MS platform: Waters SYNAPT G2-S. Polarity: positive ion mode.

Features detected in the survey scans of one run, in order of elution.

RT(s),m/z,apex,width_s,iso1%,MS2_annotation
540,728.522,1.4e3,28,-,
540,354.779,1.3e3,32,-,
545,160.097,3.0e4,28,7,
545,344.206,2.5e3,17,-,
545,100.076,2.2e3,28,-,
545,277.104,1.5e3,57,-,
545,321.130,1.4e3,48,-,
545,690.574,1.4e3,28,-,
545,365.157,1.2e3,48,-,
548,233.078,1.6e3,48,-,
552,143.082,1.5e5,15,7,
552,417.244,6.2e3,15,25,
552,275.160,3.9e3,20,-,
552,241.154,3.6e3,40,16,
552,101.071,3.3e3,20,-,
552,705.133,1.8e3,20,-,
557,192.123,3.8e3,20,15,
560,186.112,1.3e4,21,-,C9H16NO3+
560,169.134,3.0e3,37,-,
560,189.160,2.2e3,28,-,
560,295.129,2.1e3,17,-,
560,178.108,2.1e3,21,-,
565,129.066,2.4e4,17,-,
565,190.119,6.7e3,17,-,
565,240.232,3.7e3,25,-,
565,132.102,3.4e3,17,-,
565,194.154,3.2e3,25,-,
565,195.977,2.1e3,17,-,
565,130.087,1.6e3,28,-,
565,114.092,1.4e3,12,-,
565,268.263,1.4e3,21,-,
565,429.241,1.3e3,20,-,
565,187.144,1.2e3,41,-,
565,126.092,1.2e3,12,-,
568,154.134,1.5e4,17,-,
568,261.126,1.2e4,12,-,
568,213.123,1.9e3,17,-,
568,137.046,1.5e3,45,-,
577,162.287,5.1e3,15,-,
577,162.272,2.8e3,15,-,
577,162.403,2.5e3,20,-,
580,162.113,3.4e6,25,7,C7H16NO3+
580,103.039,2.2e5,25,4,
580,102.092,5.4e4,25,5,
580,162.410,4.4e3,20,-,
580,162.449,2.7e3,23,-,
580,162.375,2.0e3,20,-,
580,162.437,1.9e3,20,-,
580,162.366,1.6e3,20,-,
585,170.033,1.7e3,16,-,
585,162.424,1.6e3,28,-,
585,162.312,1.6e3,15,-,
588,132.077,3.4e4,16,6,
588,144.102,2.5e3,21,-,
593,302.159,1.3e4,13,14,
593,190.144,3.7e3,16,-,
593,316.176,3.2e3,23,-,
593,836.233,2.8e3,21,-,
597,118.086,9.4e3,20,8,
597,100.076,4.7e3,20,-,
601,190.119,2.3e3,15,-,
605,304.175,4.1e5,12,14,
605,130.050,5.9e4,16,7,
605,146.093,5.7e4,16,5,
605,385.128,3.7e4,15,18,C14H21N6O5S+
605,136.062,1.1e4,20,-,
605,227.091,1.0e4,12,-,
605,222.988,7.5e3,20,-,
605,250.074,7.1e3,15,-,
605,147.077,4.1e3,12,-,
605,746.420,4.0e3,12,-,
605,128.082,4.0e3,20,-,
605,207.014,3.0e3,12,-,
605,104.071,2.8e3,12,-,
605,170.093,2.6e3,40,-,
605,125.060,2.4e3,12,-,
605,102.055,2.0e3,20,-,
608,229.155,1.0e4,20,-,
608,134.027,5.4e3,15,-,
608,129.066,4.0e3,23,-,
608,245.102,3.8e3,12,-,
608,124.087,2.5e3,36,-,
608,111.055,1.3e3,15,-,
613,359.203,6.6e4,17,17,
613,110.071,3.5e4,25,8,
613,156.077,2.4e4,25,9,
613,176.103,1.9e4,17,-,
613,216.123,5.8e3,17,-,
613,276.155,3.7e3,17,-,
613,231.170,3.4e3,17,-,
613,130.097,3.3e3,17,-,
613,236.149,3.1e3,24,-,
613,274.187,2.2e3,17,-,
617,334.185,3.0e4,12,18,
617,835.236,5.0e3,299,-,
617,259.165,1.9e3,17,-,
617,189.160,1.4e3,41,-,
617,224.129,1.3e3,56,-,
621,146.118,1.1e5,17,8,
621,248.113,2.8e4,13,-,
